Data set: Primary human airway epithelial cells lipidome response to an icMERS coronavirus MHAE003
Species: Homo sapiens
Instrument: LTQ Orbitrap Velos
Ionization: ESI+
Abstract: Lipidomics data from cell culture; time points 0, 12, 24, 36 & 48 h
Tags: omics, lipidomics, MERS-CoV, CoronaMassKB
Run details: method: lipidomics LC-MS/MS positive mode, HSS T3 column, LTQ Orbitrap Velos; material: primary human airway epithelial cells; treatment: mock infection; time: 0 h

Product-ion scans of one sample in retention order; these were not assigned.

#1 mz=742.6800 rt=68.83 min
Big peaks, over 30% at m/z 468.5216 469.5151 496.5532 497.5215 524.5827 525.5699 724.8484.
Mid-size peaks, 5 to 30% at m/z 467.5038 495.5455 523.5806 552.6171 553.6149 601.6154 723.8661.
Small peaks, up to 5% at m/z 439.4667 440.4675 441.4837 498.3076 682.7142 683.7133 684.8171 685.8668.

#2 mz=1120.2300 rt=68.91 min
Big peaks, over 30% at m/z 552.6066 553.6107 554.6132 566.6230 567.6260 568.6290.
Small peaks, up to 5% at m/z 193.8730 263.0085 294.1986 296.3306 992.4267.

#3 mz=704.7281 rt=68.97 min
Big peaks, over 30% at m/z 686.8479 687.7937.
Mid-size peaks, 5 to 30% at m/z 184.0362 646.7748 648.7841 668.6860 669.7831 685.7985.
Small peaks, up to 5% at m/z 365.4441 410.3827 435.4868 438.5307 563.6641 630.8147 644.8405 658.8666 659.7977 662.8358 671.9597 672.9148 674.7972 676.7925.

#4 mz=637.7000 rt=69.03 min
Big peaks, over 30% at m/z 591.7573 619.7468 620.7539.
Mid-size peaks, 5 to 30% at m/z 259.2254 300.3481 301.3436 328.3537 329.3980 357.4243 576.7751 581.4915 590.8650 602.7850 607.6680 609.8511 618.8384.
Small peaks, up to 5% at m/z 354.3907 366.4523 367.4534 575.8244 577.6886 605.8104.

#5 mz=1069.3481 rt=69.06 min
Big peaks, over 30% at m/z 149.0447 221.0840 225.0427 239.0947 299.0611.
Mid-size peaks, 5 to 30% at m/z 167.0547 184.0740 222.0862 226.0436 227.0389 240.0927 241.0929 262.8826 281.0511 285.0105 295.1024 301.0617 335.2782 377.3322 414.7842 480.7065 1043.6340.

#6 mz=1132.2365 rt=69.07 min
Big peaks, over 30% at m/z 552.6076 580.6392.
Mid-size peaks, 5 to 30% at m/z 566.6237.
Small peaks, up to 5% at m/z 296.3308.

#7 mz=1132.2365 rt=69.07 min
Big peaks, over 30% at m/z 552.7012 580.7010.
Mid-size peaks, 5 to 30% at m/z 566.7242.
Small peaks, up to 5% at m/z 553.6753 581.6647.

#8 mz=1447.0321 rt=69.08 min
Big peaks, over 30% at m/z 575.7373 854.5791 871.6656 872.6328 1429.3806.
Mid-size peaks, 5 to 30% at m/z 576.8540 745.1202 749.5608 828.2111 853.6281 869.7623 870.7958 885.8949 896.0679 898.5768 1111.5068 1349.5116 1357.3260 1387.5247 1389.4363 1414.5939 1428.4543.

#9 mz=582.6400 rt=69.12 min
Big peaks, over 30% at m/z 563.9412 582.6445.
Small peaks, up to 5% at m/z 564.8057.

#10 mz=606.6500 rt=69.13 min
Big peaks, over 30% at m/z 284.3141 340.4232.
Mid-size peaks, 5 to 30% at m/z 300.3633 312.3741 588.7626.
Small peaks, up to 5% at m/z 285.0919 294.3355 341.2315 587.7341 589.7626.

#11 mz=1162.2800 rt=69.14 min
Big peaks, over 30% at m/z 580.6389 581.6420 582.6458.

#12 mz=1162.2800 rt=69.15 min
Big peaks, over 30% at m/z 580.7964 581.7372 582.6823.
Small peaks, up to 5% at m/z 583.4532.

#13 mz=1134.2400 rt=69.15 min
Big peaks, over 30% at m/z 552.6075 553.6108 554.6143 580.6389 581.6422 582.6458.
Mid-size peaks, 5 to 30% at m/z 296.3308.
Small peaks, up to 5% at m/z 297.3339.

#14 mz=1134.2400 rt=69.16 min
Big peaks, over 30% at m/z 552.7572 553.7231 554.6992 580.7585 581.7401 582.7164.

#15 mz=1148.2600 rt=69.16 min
Big peaks, over 30% at m/z 566.6238 567.6271 568.6302 580.6392 581.6420 582.6458.
Small peaks, up to 5% at m/z 296.3313.

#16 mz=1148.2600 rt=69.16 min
Big peaks, over 30% at m/z 566.7875 567.7615 568.7201 580.7850 581.7662 582.7357.
Small peaks, up to 5% at m/z 569.3270 583.4280.

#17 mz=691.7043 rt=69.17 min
Big peaks, over 30% at m/z 635.6649 673.8468.
Mid-size peaks, 5 to 30% at m/z 320.3996 550.6871 578.7679 631.7952 655.7784 662.9323 663.9866 672.8503 674.7790.
Small peaks, up to 5% at m/z 142.0838 229.2452 351.4258 633.8148 636.7017 645.0011 645.8469 646.7669 649.8552 654.8307 659.8638.

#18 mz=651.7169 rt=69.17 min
Big peaks, over 30% at m/z 295.2998 296.3028 297.3053 323.3304 324.3337 325.3369.
Mid-size peaks, 5 to 30% at m/z 119.1395 282.3159 300.3267 328.3562 353.3642 356.3873 634.6780.
Small peaks, up to 5% at m/z 96.9006 104.9795 106.9138 275.0952 307.0638 377.3873 463.0290 542.6489 595.2504.

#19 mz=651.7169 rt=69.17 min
Big peaks, over 30% at m/z 297.2994 323.3311 324.3471 325.3231 634.7375 635.7211.
Mid-size peaks, 5 to 30% at m/z 288.2192 300.3449 329.3195 352.4117 353.4195 563.7115 564.7121 571.8162 589.7635 592.6237 594.6257 596.8181 597.6426 606.7369 607.7131 616.6938.

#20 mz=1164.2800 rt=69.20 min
Big peaks, over 30% at m/z 581.6422 582.6456 583.6489.
Mid-size peaks, 5 to 30% at m/z 580.6392 584.6509.

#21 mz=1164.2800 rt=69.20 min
Big peaks, over 30% at m/z 581.8146 582.7911 583.7598.
Mid-size peaks, 5 to 30% at m/z 580.7833 584.7428.

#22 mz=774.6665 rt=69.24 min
Big peaks, over 30% at m/z 580.7119.
Mid-size peaks, 5 to 30% at m/z 441.2928 755.9371 756.8746.
Small peaks, up to 5% at m/z 581.5540 725.5447 757.6735.

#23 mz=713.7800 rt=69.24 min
Big peaks, over 30% at m/z 581.6420 582.6458.
Mid-size peaks, 5 to 30% at m/z 132.1383 133.1416 580.6399.

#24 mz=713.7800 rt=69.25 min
Big peaks, over 30% at m/z 581.7727 582.7262.
Mid-size peaks, 5 to 30% at m/z 580.8311.
Small peaks, up to 5% at m/z 583.5288 695.8687.

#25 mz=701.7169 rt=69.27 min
Big peaks, over 30% at m/z 683.8373.
Mid-size peaks, 5 to 30% at m/z 295.3132 337.3886 393.4490 407.4955 435.4031 449.5460 463.5179 505.7267 533.7192 561.6840 575.7585 582.7795 583.8034 584.8463 617.7565 643.7560 645.8242 655.7449 665.8507 682.8511 684.7635.

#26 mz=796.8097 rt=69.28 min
Big peaks, over 30% at m/z 684.5559 740.6182.
Mid-size peaks, 5 to 30% at m/z 113.0597 131.0702 628.4956 683.5529 739.6145.
Small peaks, up to 5% at m/z 184.0735 627.4849 778.7535.

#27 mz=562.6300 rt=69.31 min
Big peaks, over 30% at m/z 562.9612.
Small peaks, up to 5% at m/z 562.3318.

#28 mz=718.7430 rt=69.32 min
Big peaks, over 30% at m/z 700.8915 701.8109.
Mid-size peaks, 5 to 30% at m/z 577.6098 662.7883 683.8000 699.9382.
Small peaks, up to 5% at m/z 660.8834 682.9521 686.8715 702.7036.

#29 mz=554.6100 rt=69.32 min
Big peaks, over 30% at m/z 535.8084.
Mid-size peaks, 5 to 30% at m/z 536.7509.

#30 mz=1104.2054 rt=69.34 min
Big peaks, over 30% at m/z 524.5758 552.6069 580.6388.
Small peaks, up to 5% at m/z 268.3008 296.3304.

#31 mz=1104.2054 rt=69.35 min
Big peaks, over 30% at m/z 524.6339 552.6948 580.6970.
Small peaks, up to 5% at m/z 525.2398 581.3740.

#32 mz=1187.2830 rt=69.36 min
Big peaks, over 30% at m/z 580.6390 608.6688.
Mid-size peaks, 5 to 30% at m/z 152.8457 186.8723 262.2048 300.3279 560.5223 578.3632 581.6406 582.6378 606.6553 607.6553.
Small peaks, up to 5% at m/z 92.0924 141.9288 181.1029 228.8614 434.7927.

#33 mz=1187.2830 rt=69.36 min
Big peaks, over 30% at m/z 580.7393 608.7870.
Mid-size peaks, 5 to 30% at m/z 581.7407 582.7465 606.7625 607.7671.

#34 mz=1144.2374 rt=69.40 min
Big peaks, over 30% at m/z 580.8695.
Mid-size peaks, 5 to 30% at m/z 388.6930 515.4396 540.8210 556.6208 564.8353 582.6530 583.5792 605.9475 657.9517 673.8086 809.6404 827.7540 833.8936 958.0588 1012.0968 1034.8448 1084.1602 1086.0878 1088.0051 1098.1882 1126.4734.

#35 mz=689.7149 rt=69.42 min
Big peaks, over 30% at m/z 653.7611 671.8318.
Mid-size peaks, 5 to 30% at m/z 631.7936 633.7377 670.8273 672.7344.
Small peaks, up to 5% at m/z 308.3732 321.3477 409.5042 422.4603 576.7159 613.6906 615.7399 629.8522 630.7756 632.8333 645.8132 647.7786 657.9222.

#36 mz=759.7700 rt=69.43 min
Big peaks, over 30% at m/z 703.8152 741.8987.
Mid-size peaks, 5 to 30% at m/z 184.1070 713.9052 741.0431 742.8796.
Small peaks, up to 5% at m/z 185.1392 503.5091 685.9043 699.7855 702.8977 704.7903 723.9917 727.9200.

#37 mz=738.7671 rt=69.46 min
Big peaks, over 30% at m/z 580.7930 607.7556 720.9132.
Mid-size peaks, 5 to 30% at m/z 192.1299 581.7657 606.8524 613.9369 631.8304 633.8293 650.9340 652.8534 655.7815 673.8578 674.9401 675.8866 680.8287 682.7561 685.9211 703.8773 704.8510 719.9117 721.8287.

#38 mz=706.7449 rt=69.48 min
Big peaks, over 30% at m/z 671.8353 688.8785 689.8286.
Mid-size peaks, 5 to 30% at m/z 184.0760 382.4209 622.8530 653.9043 670.8951 672.8676 687.8710.
Small peaks, up to 5% at m/z 351.4324 364.4141 394.4706 436.4746 613.8489 632.8346 633.7899 648.8853 660.9176 673.8054 674.8561.

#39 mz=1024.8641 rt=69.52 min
Big peaks, over 30% at m/z 464.3929 561.5717 686.6573.
Mid-size peaks, 5 to 30% at m/z 279.2136 366.3777 543.5592 714.6372 784.7987 1007.0890.
Small peaks, up to 5% at m/z 436.4043 465.4254 474.3135 562.5010 589.6690 606.7950 712.6995 1006.4362.

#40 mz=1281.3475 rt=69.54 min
Big peaks, over 30% at m/z 678.6256 1263.5249 1281.3542.
Mid-size peaks, 5 to 30% at m/z 298.0931 523.7141 577.5818 597.0576 650.7698 651.7917 654.9312 668.7070 694.6823 695.6953 698.6263 701.7975 873.5015 942.8108 1015.0439 1029.7983 1223.2738 1238.2820 1264.5872.

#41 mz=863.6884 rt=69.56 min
Big peaks, over 30% at m/z 197.0999 667.8226 831.8129 845.8789.
Mid-size peaks, 5 to 30% at m/z 353.3782 509.3613 543.6663 611.6996 645.7004 653.8019 671.6697 679.7233 685.6771 713.7498 739.7142 753.8057 767.8057 781.7122 793.7678 807.8662 832.8413 835.9156.

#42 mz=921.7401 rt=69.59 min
Big peaks, over 30% at m/z 552.6704 575.6170 576.5759 580.7806 602.6145 903.0986 903.9801 904.8882.
Mid-size peaks, 5 to 30% at m/z 599.6604 600.6072 601.6328 621.6583 622.6857 626.6052 650.6250 861.8151 862.8511 863.9679 864.9586 866.0013 886.8738 888.9369.

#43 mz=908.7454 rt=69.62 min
Big peaks, over 30% at m/z 197.1140 863.8229 890.1329 891.0442 891.9601.
Mid-size peaks, 5 to 30% at m/z 237.1704 283.3291 311.3822 575.6188 599.6990 609.6936 611.5087 614.6880 615.7322 637.7183 753.6835 823.9081 845.9629 849.9841 850.9977 851.9395 874.0841.

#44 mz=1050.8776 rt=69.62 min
Big peaks, over 30% at m/z 464.4367 465.4320 587.6394 588.6241 713.7557.
Mid-size peaks, 5 to 30% at m/z 570.6679 712.7384 740.6932 741.7021 784.8231 785.7489 1033.1597 1034.0820.
Small peaks, up to 5% at m/z 305.3442 306.3313 569.7183 589.5574 615.7201 632.8553 633.7512 686.7529 687.8207.

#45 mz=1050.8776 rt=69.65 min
Big peaks, over 30% at m/z 464.3755 587.6268.
Mid-size peaks, 5 to 30% at m/z 366.3746 569.6850 712.6731 740.6578 784.6854 1033.0697.
Small peaks, up to 5% at m/z 305.2813 586.9617 615.6361 632.7507 686.6467 713.4873 1032.4314.

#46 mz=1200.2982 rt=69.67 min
Big peaks, over 30% at m/z 580.7776 613.6775 620.8442.
Mid-size peaks, 5 to 30% at m/z 594.8290 596.7278 597.6727 606.7467 614.7714 639.6522 641.7979 644.6689 1140.5760 1182.3062 1200.2841.
Small peaks, up to 5% at m/z 604.9043 615.6418 619.5918 623.2668 624.7002 625.7120 629.7977 835.8336.

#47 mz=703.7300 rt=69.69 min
Big peaks, over 30% at m/z 685.8255.
Mid-size peaks, 5 to 30% at m/z 184.0788 364.3015 365.3271 645.7778 647.7181 661.7565 667.8290 684.9106 686.8116.
Small peaks, up to 5% at m/z 339.3322 423.4739 479.5660 535.6008 619.7639 627.8745 643.7392 644.8644 646.7477 648.6870 657.8766.

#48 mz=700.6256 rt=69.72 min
Big peaks, over 30% at m/z 582.7559 683.7255.
Mid-size peaks, 5 to 30% at m/z 581.7592 583.8115 683.0046.
Small peaks, up to 5% at m/z 390.3638 580.6919 642.8352 681.8469.

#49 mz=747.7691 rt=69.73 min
Big peaks, over 30% at m/z 729.8860.
Mid-size peaks, 5 to 30% at m/z 184.1593 606.6503 687.8364 691.7960 705.8054 711.8157 729.1841 730.8123.
Small peaks, up to 5% at m/z 424.4981 553.7128 688.7554 689.7864 701.8846 702.9246 713.1086 715.8328 716.7366 720.0275.

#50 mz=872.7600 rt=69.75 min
Big peaks, over 30% at m/z 576.6578 577.6349 855.8954.
Mid-size peaks, 5 to 30% at m/z 547.6002 548.6199 549.6283 572.7021 573.5946 574.6334 575.6642 599.6293 600.6672 601.6547 602.6705 603.6456 687.8431 816.8364 837.9108 854.0221 855.0256.
Small peaks, up to 5% at m/z 184.0716 578.6138.

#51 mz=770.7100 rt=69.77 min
Big peaks, over 30% at m/z 496.5460 497.5325 524.5835 525.5676.
Mid-size peaks, 5 to 30% at m/z 495.5450 523.5759 552.6292 553.6311 752.9520.
Small peaks, up to 5% at m/z 526.5066 551.6285 629.7140 751.9111.

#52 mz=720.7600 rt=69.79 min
Big peaks, over 30% at m/z 685.8468 702.9148 703.8518.
Mid-size peaks, 5 to 30% at m/z 184.0770 283.2334 297.3716 339.3909 667.8597 701.8505.
Small peaks, up to 5% at m/z 269.2972 311.3470 325.3506 367.3978 451.5371 577.6500 579.7817 662.8508 663.7860 664.8218 684.8636 686.7983 693.0482.

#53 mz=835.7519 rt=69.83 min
Big peaks, over 30% at m/z 723.5831 779.6460.
Mid-size peaks, 5 to 30% at m/z 499.3323 513.3477 527.3632 541.3796 555.3965 569.4083 583.4254 597.4398 667.5225.
Small peaks, up to 5% at m/z 443.2704 457.2825 471.3020 485.3150 578.6228 611.4611 625.4730 639.4899 653.5078 816.8946 817.9129.

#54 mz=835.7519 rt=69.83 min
Big peaks, over 30% at m/z 779.7772.
Mid-size peaks, 5 to 30% at m/z 723.7262 817.9951.
Small peaks, up to 5% at m/z 555.5491 597.6086 611.6648 625.5898 667.6909 681.6915 695.6385 776.8273 780.6654 817.0757 818.9354.

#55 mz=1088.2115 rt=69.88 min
Big peaks, over 30% at m/z 1052.2496 1070.1074 1088.2198.
Mid-size peaks, 5 to 30% at m/z 489.5636 501.5033 502.5257 512.4374 526.5033 527.5643 528.5730 659.8618 766.8903 843.9502 932.8441 976.1813 1000.1000 1025.0693 1028.1621 1030.0146 1031.3291 1058.0833 1071.2679.

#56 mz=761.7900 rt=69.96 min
Big peaks, over 30% at m/z 184.0733.
Mid-size peaks, 5 to 30% at m/z 185.0770.
Small peaks, up to 5% at m/z 705.6398.

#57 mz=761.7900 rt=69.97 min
Big peaks, over 30% at m/z 184.0104 705.8221 743.8622.
Mid-size peaks, 5 to 30% at m/z 184.9796 701.8260 703.8330 704.8350 716.9915 725.9111 742.9067 744.8668.
Small peaks, up to 5% at m/z 477.7049 494.7944 687.8645 689.8301 691.7692 706.9305 715.1521 719.7550 726.9482 730.9840 733.8246.

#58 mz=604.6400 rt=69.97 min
Big peaks, over 30% at m/z 586.7784.
Mid-size peaks, 5 to 30% at m/z 265.2701 266.2849 308.3843 520.6795 576.8900 585.7753 587.8041.
Small peaks, up to 5% at m/z 321.3979 354.4185 464.6663 492.7035 506.6837 530.6790 534.6965 548.6720 560.7208 568.6870.

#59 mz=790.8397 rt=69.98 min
Big peaks, over 30% at m/z 605.6658 772.9755.
Mid-size peaks, 5 to 30% at m/z 734.7767 771.9711 773.9163.
Small peaks, up to 5% at m/z 184.0704 534.6774 730.8010 732.9718 745.0063 745.9478 754.9945 756.0431.

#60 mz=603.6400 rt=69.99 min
Big peaks, over 30% at m/z 265.2456 585.6699 586.7178.
Mid-size peaks, 5 to 30% at m/z 137.1412 151.1914 165.1786 179.1563 207.1539 247.2786 309.3761 321.2850 323.3807 350.3715 365.4084 379.4159 449.4627 491.7938 505.6000 519.5703 529.6386 533.6561 547.7923.

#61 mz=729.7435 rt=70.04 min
Big peaks, over 30% at m/z 711.8754.
Mid-size peaks, 5 to 30% at m/z 390.1649 391.3488 421.4837 449.4376 463.5450 477.5730 491.5807 505.6013 519.6688 533.6182 547.6537 561.6790 575.6306 589.7196 603.7062 631.7548 645.7925 671.8101 673.8744 693.8585 710.9314.

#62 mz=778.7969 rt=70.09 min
Big peaks, over 30% at m/z 510.7127 723.6886 744.8060 761.8837.
Mid-size peaks, 5 to 30% at m/z 511.6886 522.6475 523.6915 538.6978 539.7949 541.5643 555.5350 569.4830 583.5411 597.6017 611.7117 653.5936 716.9274 721.9009 724.5637 743.9833 761.0126 762.8060.

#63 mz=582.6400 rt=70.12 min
Big peaks, over 30% at m/z 563.8469.
Mid-size peaks, 5 to 30% at m/z 564.8417.
